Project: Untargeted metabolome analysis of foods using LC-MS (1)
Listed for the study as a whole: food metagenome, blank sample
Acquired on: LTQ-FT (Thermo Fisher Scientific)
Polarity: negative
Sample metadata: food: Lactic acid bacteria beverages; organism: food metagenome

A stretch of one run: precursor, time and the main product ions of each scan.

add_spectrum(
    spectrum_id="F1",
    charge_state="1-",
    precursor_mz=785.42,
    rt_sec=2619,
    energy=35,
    m_z=[241.27,468.38,485.32,511.44,541.41,755.50,767.51],
    intensity=[2,2,12,10,20,100,17]
)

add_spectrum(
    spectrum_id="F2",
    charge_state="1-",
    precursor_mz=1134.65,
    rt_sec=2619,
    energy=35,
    m_z=[354.22,355.31,503.45,504.49,517.38,518.46,520.50,614.51,630.51,631.45,730.62,731.50,732.48,741.56,742.43,758.62,759.54,760.49,844.70,845.71,922.70,1118.75],
    intensity=[17,8,7,10,7,6,4,7,5,7,81,100,22,5,6,32,46,11,7,5,7,7]
)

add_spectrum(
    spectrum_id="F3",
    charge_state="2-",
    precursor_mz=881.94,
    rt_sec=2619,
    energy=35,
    m_z=[492.31,504.33,522.29,523.33,857.87,858.69,863.98,864.65,866.74,867.55,1193.56,1194.62,1205.58,1206.60,1223.63,1224.67],
    intensity=[7,14,82,10,6,2,7,7,9,5,11,5,8,5,100,46]
)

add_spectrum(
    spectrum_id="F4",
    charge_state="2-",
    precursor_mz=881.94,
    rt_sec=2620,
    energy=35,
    m_z=[492.28,504.45,522.31,540.37,851.88,858.06,863.90,866.94,867.63,1193.63,1205.60,1223.61,1224.70],
    intensity=[3,11,63,2,2,7,7,8,4,13,12,100,8]
)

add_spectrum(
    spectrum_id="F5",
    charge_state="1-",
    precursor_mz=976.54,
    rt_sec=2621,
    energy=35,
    m_z=[324.33,411.37,412.42,441.36,442.36,517.29,518.37,534.38,535.45,536.39,551.48,552.42,663.53,776.63,777.55,778.59,946.85,947.63,948.56,959.57,960.56,961.69],
    intensity=[6,6,6,4,4,11,11,55,66,11,18,23,4,37,100,27,4,65,23,36,41,9]
)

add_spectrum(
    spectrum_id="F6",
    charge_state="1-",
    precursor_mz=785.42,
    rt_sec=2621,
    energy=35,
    m_z=[316.33,485.32,486.40,511.43,541.36,755.48,767.54,768.51],
    intensity=[2,10,2,9,21,100,18,3]
)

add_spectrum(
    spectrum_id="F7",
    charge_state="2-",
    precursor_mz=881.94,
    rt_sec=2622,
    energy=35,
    m_z=[492.31,504.27,505.32,522.29,523.39,852.19,857.83,858.50,864.01,864.61,867.27,1193.66,1194.65,1205.64,1206.62,1223.66,1224.62],
    intensity=[6,11,3,83,11,3,2,4,5,5,14,8,5,10,7,100,49]
)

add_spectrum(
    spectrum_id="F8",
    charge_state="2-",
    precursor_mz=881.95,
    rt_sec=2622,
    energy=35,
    m_z=[492.38,504.40,522.30,857.95,863.94,866.98,867.69,1193.59,1205.64,1206.75,1223.61,1224.66],
    intensity=[3,8,62,4,7,14,2,11,9,3,100,8]
)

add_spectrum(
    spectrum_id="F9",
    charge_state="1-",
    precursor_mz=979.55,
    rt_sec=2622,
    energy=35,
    m_z=[412.34,517.36,518.44,519.36,534.34,535.44,536.37,537.37,551.39,552.42,553.41,664.50,776.47,777.58,778.53,779.48,947.98,948.61,949.61,960.61,961.57,962.64],
    intensity=[6,6,9,7,25,59,46,5,11,19,19,5,7,46,100,16,12,58,19,41,44,8]
)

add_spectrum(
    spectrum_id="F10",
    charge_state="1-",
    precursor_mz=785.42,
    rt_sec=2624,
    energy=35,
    m_z=[485.33,511.36,541.40,755.50,767.53,768.50],
    intensity=[11,11,18,100,15,3]
)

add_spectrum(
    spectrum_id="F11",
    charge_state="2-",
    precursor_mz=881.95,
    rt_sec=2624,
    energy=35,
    m_z=[492.30,493.42,504.36,505.33,522.31,523.37,540.41,852.47,858.27,864.21,866.88,867.55,1193.69,1194.66,1205.68,1206.66,1223.63,1224.63],
    intensity=[5,3,12,3,81,13,2,4,11,16,4,6,12,4,11,6,100,48]
)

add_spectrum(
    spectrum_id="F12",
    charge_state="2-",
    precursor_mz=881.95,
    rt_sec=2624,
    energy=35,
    m_z=[492.34,504.26,522.29,539.38,857.92,858.55,864.04,866.87,867.62,1193.57,1205.57,1223.64,1224.70],
    intensity=[5,9,58,3,6,3,7,14,4,13,10,100,13]
)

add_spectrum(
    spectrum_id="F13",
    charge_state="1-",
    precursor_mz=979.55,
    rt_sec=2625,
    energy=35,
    m_z=[412.40,442.33,517.33,518.38,519.40,534.43,535.39,536.38,537.45,551.44,552.47,553.42,664.48,776.46,777.63,778.53,779.56,948.55,949.61,960.57,961.53,962.57],
    intensity=[6,7,11,10,7,35,57,46,10,13,27,19,6,11,45,100,26,82,22,50,60,12]
)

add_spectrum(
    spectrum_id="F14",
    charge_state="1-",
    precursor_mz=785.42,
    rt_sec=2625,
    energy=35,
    m_z=[241.22,316.29,468.32,485.34,486.40,511.39,512.39,541.42,542.51,755.46,756.47,767.55,768.45],
    intensity=[2,3,3,16,7,11,4,22,8,100,56,19,13]
)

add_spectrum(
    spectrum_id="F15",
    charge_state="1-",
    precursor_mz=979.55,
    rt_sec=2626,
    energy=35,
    m_z=[411.33,442.40,517.46,518.32,519.48,534.40,535.41,536.42,537.40,551.40,552.46,553.44,776.49,777.52,778.53,779.56,947.79,948.60,949.70,960.63,961.54,962.48],
    intensity=[5,7,8,9,9,31,59,53,7,12,23,19,10,41,100,22,10,59,21,40,46,12]
)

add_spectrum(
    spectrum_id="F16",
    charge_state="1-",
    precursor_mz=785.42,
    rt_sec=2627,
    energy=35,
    m_z=[241.18,316.22,468.36,485.36,486.35,511.33,512.45,541.36,542.46,737.58,738.56,755.51,756.53,767.50,768.48,769.48],
    intensity=[3,3,3,12,8,15,5,26,11,3,3,100,84,20,17,3]
)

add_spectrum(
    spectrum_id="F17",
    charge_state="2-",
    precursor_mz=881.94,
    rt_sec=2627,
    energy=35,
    m_z=[492.35,504.27,505.29,522.29,523.26,524.38,814.40,858.47,863.92,864.79,867.26,868.14,1193.65,1194.61,1195.74,1205.66,1206.54,1223.63,1224.66,1225.81],
    intensity=[5,14,3,87,21,3,2,6,5,8,11,3,10,6,3,7,6,100,73,23]
)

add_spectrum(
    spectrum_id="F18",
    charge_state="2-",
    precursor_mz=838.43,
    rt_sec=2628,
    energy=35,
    m_z=[492.30,504.36,522.35,523.38,821.04,1119.58,1136.63,1137.68],
    intensity=[4,12,78,8,3,3,100,49]
)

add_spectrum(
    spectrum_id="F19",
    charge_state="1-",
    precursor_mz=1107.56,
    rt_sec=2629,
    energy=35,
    m_z=[548.48,619.45,845.52,863.53,936.57,960.55,961.65,978.57,1045.58,1063.73,1065.61,1085.11,1088.95,1089.63,1090.55],
    intensity=[3,2,9,18,7,5,5,100,4,2,36,5,2,33,22]
)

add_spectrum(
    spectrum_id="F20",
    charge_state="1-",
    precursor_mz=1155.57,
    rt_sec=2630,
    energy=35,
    m_z=[551.38,631.36,649.36,927.54,939.51,957.57,969.52,987.54,1089.69,1107.59,1119.57,1125.55,1137.47],
    intensity=[2,2,4,5,2,20,27,100,2,5,7,11,44]
)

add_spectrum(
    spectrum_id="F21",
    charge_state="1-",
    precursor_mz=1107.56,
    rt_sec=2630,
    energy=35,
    m_z=[319.27,619.41,845.57,846.54,863.51,864.60,936.66,937.60,960.68,961.60,962.59,978.57,979.55,1045.69,1046.74,1063.58,1064.68,1065.60,1066.66,1089.55,1090.52,1091.67],
    intensity=[4,4,9,5,17,9,4,4,6,6,5,100,61,4,3,4,4,28,22,35,42,13]
)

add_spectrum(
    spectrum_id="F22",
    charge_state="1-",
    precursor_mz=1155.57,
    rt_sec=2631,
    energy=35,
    m_z=[649.33,666.43,759.35,927.54,957.56,958.50,969.48,970.51,987.52,988.61,1107.66,1119.54,1125.56,1126.54,1137.54,1138.54],
    intensity=[4,3,3,4,16,4,21,8,100,23,5,5,8,3,33,11]
)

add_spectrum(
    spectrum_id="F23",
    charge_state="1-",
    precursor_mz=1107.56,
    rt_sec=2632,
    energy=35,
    m_z=[319.32,466.44,548.41,619.52,845.48,863.52,936.51,960.52,961.56,978.63,1045.57,1063.70,1065.60,1072.62,1089.53,1090.55],
    intensity=[2,3,2,3,8,19,5,5,6,100,4,4,34,2,31,23]
)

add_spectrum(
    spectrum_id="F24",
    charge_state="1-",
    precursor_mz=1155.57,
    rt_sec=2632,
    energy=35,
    m_z=[551.61,631.38,649.48,759.41,927.45,951.53,957.49,969.47,987.50,1107.61,1119.56,1125.61,1137.52],
    intensity=[2,2,5,3,6,2,20,25,100,7,8,11,35]
)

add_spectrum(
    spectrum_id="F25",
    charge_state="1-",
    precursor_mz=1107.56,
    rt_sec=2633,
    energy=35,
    m_z=[319.33,466.36,548.40,845.45,846.39,863.50,864.57,936.75,960.58,961.51,962.62,978.57,979.62,1045.59,1063.67,1064.88,1065.63,1066.62,1072.47,1089.55,1090.52,1091.62],
    intensity=[4,3,3,6,6,18,10,6,4,8,4,100,61,4,4,5,31,25,3,29,41,18]
)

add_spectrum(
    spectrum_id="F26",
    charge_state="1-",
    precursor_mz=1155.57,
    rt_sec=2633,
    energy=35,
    m_z=[649.42,759.34,927.45,957.51,958.57,969.50,970.60,987.51,988.58,1107.54,1119.56,1125.52,1126.64,1137.54,1138.54],
    intensity=[4,2,5,17,5,22,7,100,22,5,6,12,3,35,12]
)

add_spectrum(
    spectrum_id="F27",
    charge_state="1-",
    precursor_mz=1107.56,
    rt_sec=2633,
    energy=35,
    m_z=[846.53,847.56,863.69,864.54,865.54,936.81,937.62,938.71,961.71,962.53,978.75,979.58,980.50,1046.64,1047.62,1064.45,1065.90,1066.61,1067.61,1090.47,1091.55,1092.59],
    intensity=[8,3,7,15,6,3,4,3,5,8,18,100,45,4,3,3,10,34,18,40,40,13]
)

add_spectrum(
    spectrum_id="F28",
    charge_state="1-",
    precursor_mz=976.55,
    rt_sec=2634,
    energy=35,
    m_z=[324.34,411.39,437.36,441.34,517.42,534.38,548.35,551.42,662.46,679.44,759.55,776.47,889.58,946.55,958.60,959.51],
    intensity=[5,7,5,6,18,88,2,27,7,2,3,100,3,60,32,24]
)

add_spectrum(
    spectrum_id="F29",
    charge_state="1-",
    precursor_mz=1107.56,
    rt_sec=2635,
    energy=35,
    m_z=[319.32,619.49,845.47,863.47,936.51,960.52,961.59,978.52,1045.56,1063.75,1065.54,1089.54,1090.57],
    intensity=[3,3,8,18,5,4,5,100,4,4,35,27,22]
)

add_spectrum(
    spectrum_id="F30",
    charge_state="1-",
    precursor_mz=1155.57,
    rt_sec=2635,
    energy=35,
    m_z=[631.40,649.48,666.49,759.47,927.55,939.57,951.63,957.53,969.50,987.52,1107.56,1119.57,1125.60,1137.53],
    intensity=[2,6,2,2,5,3,2,19,28,100,6,9,11,39]
)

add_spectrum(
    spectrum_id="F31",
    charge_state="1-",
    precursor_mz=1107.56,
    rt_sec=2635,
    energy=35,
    m_z=[319.23,466.31,548.45,845.59,846.59,863.52,864.57,936.46,937.59,960.71,961.65,978.56,979.64,1045.73,1063.71,1065.05,1065.69,1066.61,1072.58,1089.61,1090.55,1091.63],
    intensity=[3,3,3,6,5,21,11,4,3,4,7,100,53,3,4,8,29,20,3,30,39,17]
)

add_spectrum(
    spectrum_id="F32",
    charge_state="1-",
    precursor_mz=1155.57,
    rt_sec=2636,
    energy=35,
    m_z=[649.43,666.51,927.52,957.45,958.64,969.48,970.48,987.51,988.53,1107.51,1119.49,1120.55,1125.62,1126.73,1137.53,1138.51],
    intensity=[4,2,4,16,6,26,8,100,21,5,5,2,10,4,36,11]
)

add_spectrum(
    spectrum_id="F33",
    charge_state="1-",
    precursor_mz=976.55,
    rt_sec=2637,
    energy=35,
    m_z=[324.37,411.39,437.33,441.26,517.39,534.40,551.43,662.40,679.46,759.47,776.49,941.68,946.55,958.55,959.51],
    intensity=[6,8,4,4,14,71,29,7,2,3,100,2,55,27,21]
)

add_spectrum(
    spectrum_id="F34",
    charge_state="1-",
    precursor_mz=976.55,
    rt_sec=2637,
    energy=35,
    m_z=[324.36,411.35,437.46,441.35,517.34,518.51,534.41,535.40,551.46,552.52,662.46,663.56,679.40,759.53,776.51,777.51,941.59,946.59,947.59,958.67,959.61,960.46],
    intensity=[5,9,3,5,19,5,84,26,35,8,5,2,2,4,100,39,2,51,27,31,33,10]
)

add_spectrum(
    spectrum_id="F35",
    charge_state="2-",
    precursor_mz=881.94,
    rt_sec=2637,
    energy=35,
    m_z=[492.30,504.37,505.40,522.29,523.33,858.20,864.04,864.73,1193.68,1194.62,1205.63,1206.62,1207.70,1223.64,1224.63,1225.68],
    intensity=[5,13,3,94,20,5,8,6,8,5,8,7,2,100,67,11]
)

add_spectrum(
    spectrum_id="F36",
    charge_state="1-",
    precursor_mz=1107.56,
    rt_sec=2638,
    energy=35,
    m_z=[466.43,549.41,846.53,847.57,863.64,864.58,865.59,937.56,961.56,962.59,978.74,979.59,980.63,1046.51,1048.46,1064.64,1065.77,1066.59,1067.62,1090.51,1091.57,1092.66],
    intensity=[2,3,7,3,6,15,8,6,5,6,16,100,39,4,2,5,6,31,15,39,40,10]
)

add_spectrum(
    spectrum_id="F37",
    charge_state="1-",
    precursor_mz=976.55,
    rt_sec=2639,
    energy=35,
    m_z=[324.36,393.29,411.41,437.38,441.40,517.45,534.42,551.48,662.57,679.48,776.62,915.60,941.42,946.70,958.60,959.56],
    intensity=[8,2,7,5,5,18,87,25,7,3,100,2,2,64,40,25]
)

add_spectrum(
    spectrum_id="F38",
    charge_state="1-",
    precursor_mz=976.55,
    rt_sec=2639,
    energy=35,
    m_z=[324.20,411.32,412.39,423.21,441.32,517.27,518.45,534.36,535.38,551.43,552.42,662.59,759.82,776.51,777.50,928.86,946.63,947.60,958.44,959.48,960.61],
    intensity=[5,9,3,2,4,19,3,80,28,28,6,5,3,100,39,2,39,39,22,43,13]
)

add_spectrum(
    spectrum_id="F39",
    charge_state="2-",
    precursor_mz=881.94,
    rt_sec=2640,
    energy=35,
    m_z=[492.39,504.32,505.40,522.31,523.34,858.35,864.29,865.13,1193.67,1194.63,1205.63,1206.64,1223.63,1224.63,1225.72],
    intensity=[5,15,2,90,19,4,11,2,9,7,8,6,100,62,16]
)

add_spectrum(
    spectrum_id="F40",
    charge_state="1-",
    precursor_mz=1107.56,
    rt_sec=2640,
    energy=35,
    m_z=[319.28,549.40,846.54,847.64,863.64,864.53,865.54,937.60,961.02,961.78,962.65,979.45,980.64,1046.44,1047.65,1064.58,1065.94,1066.62,1067.63,1090.58,1091.58,1092.60],
    intensity=[2,2,4,2,3,16,5,4,3,4,5,100,24,4,3,4,6,32,11,35,33,8]
)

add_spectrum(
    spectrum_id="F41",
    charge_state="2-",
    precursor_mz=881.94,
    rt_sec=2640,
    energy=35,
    m_z=[492.37,504.29,505.29,522.29,523.33,524.36,858.69,864.69,1193.79,1194.65,1195.77,1205.85,1206.71,1207.66,1223.84,1224.69,1225.68,1226.72],
    intensity=[6,13,6,84,41,6,4,11,5,11,3,5,9,3,67,100,36,6]
)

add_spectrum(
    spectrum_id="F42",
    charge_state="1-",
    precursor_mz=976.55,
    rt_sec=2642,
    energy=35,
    m_z=[324.39,360.27,411.31,437.28,441.34,517.33,518.48,534.39,535.44,551.39,552.45,662.50,679.56,759.60,776.54,777.58,929.77,946.61,947.65,958.60,959.58,960.66],
    intensity=[7,2,8,4,7,19,5,83,23,32,10,7,4,4,100,37,3,50,30,31,38,16]
)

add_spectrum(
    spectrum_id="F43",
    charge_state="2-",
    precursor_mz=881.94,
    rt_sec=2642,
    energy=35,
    m_z=[492.32,504.31,505.32,522.33,523.30,524.38,858.44,859.07,864.50,865.14,1193.62,1194.68,1195.70,1205.80,1206.71,1207.67,1223.63,1224.65,1225.67,1226.65],
    intensity=[4,10,5,74,30,6,3,2,7,4,3,7,3,4,8,3,35,100,30,4]
)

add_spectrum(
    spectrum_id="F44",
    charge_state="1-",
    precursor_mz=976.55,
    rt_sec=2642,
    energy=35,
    m_z=[324.41,411.23,412.31,517.34,518.37,534.37,535.43,536.50,551.41,552.42,553.37,663.45,760.56,776.60,777.54,778.66,942.80,947.50,948.58,959.52,960.62,961.64],
    intensity=[7,10,6,13,15,46,75,12,18,33,7,6,4,27,100,37,3,66,33,42,54,13]
)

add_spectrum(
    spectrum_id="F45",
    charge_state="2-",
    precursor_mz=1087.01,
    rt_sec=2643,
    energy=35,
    m_z=[835.03,843.97,844.61,891.97,900.82,916.12,925.11,973.23,975.20,982.30,987.74,988.54,997.21,1006.24,1008.92,1018.20,1024.24,1027.19,1033.18,1042.06,1059.93,1069.21],
    intensity=[6,5,3,3,3,6,4,3,5,5,7,4,100,63,3,25,6,19,25,8,4,30]
)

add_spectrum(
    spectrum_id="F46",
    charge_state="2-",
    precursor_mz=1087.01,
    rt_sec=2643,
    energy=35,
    m_z=[834.94,843.98,916.04,966.03,972.92,975.08,982.12,987.83,997.00,1006.11,1009.04,1018.14,1024.17,1027.09,1032.99,1042.04,1048.01,1056.15,1060.03,1069.06,1170.75],
    intensity=[7,7,6,2,3,9,10,11,100,50,4,18,6,17,23,9,3,4,6,32,2]
)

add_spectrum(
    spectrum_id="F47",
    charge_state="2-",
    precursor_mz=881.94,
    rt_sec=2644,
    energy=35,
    m_z=[492.28,504.33,522.32,523.46,858.20,864.14,1193.65,1194.61,1205.68,1206.62,1223.63,1224.63],
    intensity=[5,13,90,11,6,8,8,5,9,5,100,53]
)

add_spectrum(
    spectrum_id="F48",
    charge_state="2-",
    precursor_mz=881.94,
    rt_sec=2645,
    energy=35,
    m_z=[492.37,504.35,522.30,857.96,864.06,1193.74,1205.61,1223.63,1224.73],
    intensity=[3,9,67,4,8,9,9,100,4]
)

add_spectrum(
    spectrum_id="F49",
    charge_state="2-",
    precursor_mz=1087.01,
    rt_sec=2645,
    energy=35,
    m_z=[834.94,844.17,915.96,924.99,973.21,975.09,982.14,987.91,988.67,997.18,1006.17,1009.08,1018.21,1024.17,1026.96,1027.60,1033.04,1033.65,1042.19,1056.22,1060.09,1069.19],
    intensity=[7,7,4,3,5,5,6,4,4,100,63,3,27,5,10,7,17,8,9,3,5,24]
)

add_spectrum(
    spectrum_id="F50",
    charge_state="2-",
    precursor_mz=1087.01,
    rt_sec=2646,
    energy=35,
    m_z=[835.01,844.10,856.05,901.03,906.98,916.04,973.00,975.12,982.09,987.39,988.09,997.00,1005.98,1009.18,1018.03,1024.02,1027.09,1033.08,1042.05,1056.14,1060.02,1068.97],
    intensity=[8,3,3,3,4,4,5,8,6,4,7,100,54,7,22,6,27,24,13,2,8,29]
)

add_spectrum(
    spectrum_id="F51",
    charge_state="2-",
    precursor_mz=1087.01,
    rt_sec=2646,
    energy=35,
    m_z=[834.97,844.26,916.27,925.27,973.30,975.29,982.31,987.95,988.73,997.39,1006.08,1006.69,1009.55,1018.34,1024.34,1027.31,1032.93,1033.76,1042.01,1042.82,1060.26,1069.30],
    intensity=[4,5,6,4,5,4,5,5,3,100,33,31,5,22,4,23,8,14,5,5,5,28]
)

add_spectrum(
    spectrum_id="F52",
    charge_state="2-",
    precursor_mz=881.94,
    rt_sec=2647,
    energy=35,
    m_z=[492.31,504.33,505.30,522.27,523.28,858.14,864.15,1193.60,1194.69,1205.58,1206.62,1223.65,1224.64],
    intensity=[5,10,2,76,13,4,9,10,4,8,3,100,50]
)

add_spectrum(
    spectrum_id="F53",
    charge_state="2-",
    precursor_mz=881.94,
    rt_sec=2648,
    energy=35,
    m_z=[492.31,504.38,522.36,857.91,863.95,866.93,1193.63,1205.70,1223.63,1224.65],
    intensity=[2,8,62,4,8,2,9,8,100,8]
)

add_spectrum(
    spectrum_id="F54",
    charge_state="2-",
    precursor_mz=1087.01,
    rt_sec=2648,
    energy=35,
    m_z=[835.31,916.16,925.33,973.06,975.37,982.26,987.97,997.20,1006.18,1009.03,1018.23,1024.00,1026.99,1027.67,1033.00,1033.66,1042.35,1055.97,1060.28,1069.20,1949.25,1991.09],
    intensity=[6,5,4,3,7,7,6,100,62,3,28,3,17,6,13,4,9,3,5,35,12,14]
)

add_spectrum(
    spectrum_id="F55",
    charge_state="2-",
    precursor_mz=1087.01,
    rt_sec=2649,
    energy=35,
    m_z=[834.98,843.89,915.88,925.02,972.92,975.05,982.13,987.95,997.03,1006.04,1008.98,1011.13,1017.97,1024.01,1026.97,1033.13,1042.12,1054.04,1056.12,1059.93,1069.04,1876.59],
    intensity=[9,7,5,7,4,8,4,14,100,73,5,3,37,6,22,22,14,4,4,4,40,14]
)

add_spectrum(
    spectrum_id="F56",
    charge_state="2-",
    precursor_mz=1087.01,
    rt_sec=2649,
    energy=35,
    m_z=[835.74,915.89,916.62,925.46,973.39,975.32,982.77,988.32,997.00,997.79,1006.39,1007.13,1009.45,1018.34,1019.15,1024.36,1027.30,1033.33,1034.11,1042.35,1060.80,1069.44],
    intensity=[9,6,6,6,6,8,7,10,44,100,86,14,6,36,8,6,30,23,6,14,6,54]
)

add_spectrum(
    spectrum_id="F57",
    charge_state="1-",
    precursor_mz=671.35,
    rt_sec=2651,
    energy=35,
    m_z=[201.12,312.14,313.22,330.17,331.28,340.34,357.32,458.32,496.47,498.24,540.26,542.52,543.47,625.46,627.15,652.87,653.50,654.53],
    intensity=[2,8,6,100,2,16,3,6,3,3,9,5,11,2,3,3,36,37]
)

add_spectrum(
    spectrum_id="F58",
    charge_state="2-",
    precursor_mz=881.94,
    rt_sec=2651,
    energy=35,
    m_z=[492.53,504.29,522.38,816.73,841.88,849.92,858.17,864.20,867.05,1193.82,1205.68,1223.63,1224.75],
    intensity=[3,7,67,2,2,3,5,7,4,8,9,100,8]
)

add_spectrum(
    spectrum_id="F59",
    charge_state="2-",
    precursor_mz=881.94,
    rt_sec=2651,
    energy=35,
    m_z=[492.27,504.30,505.37,522.33,523.28,858.13,864.41,867.36,1193.59,1194.66,1205.63,1206.59,1223.60,1224.77],
    intensity=[3,12,3,88,10,9,10,4,13,4,7,9,100,43]
)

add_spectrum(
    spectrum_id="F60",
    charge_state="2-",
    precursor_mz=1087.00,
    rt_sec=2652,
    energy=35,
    m_z=[835.48,844.32,897.49,916.55,925.49,975.76,988.39,997.41,998.06,1006.58,1018.44,1019.20,1024.37,1027.54,1033.48,1034.25,1042.52,1060.65,1069.17,1069.77,1070.69,1979.00],
    intensity=[8,8,6,6,5,6,10,100,26,83,35,6,8,31,22,6,11,5,13,34,13,5]
)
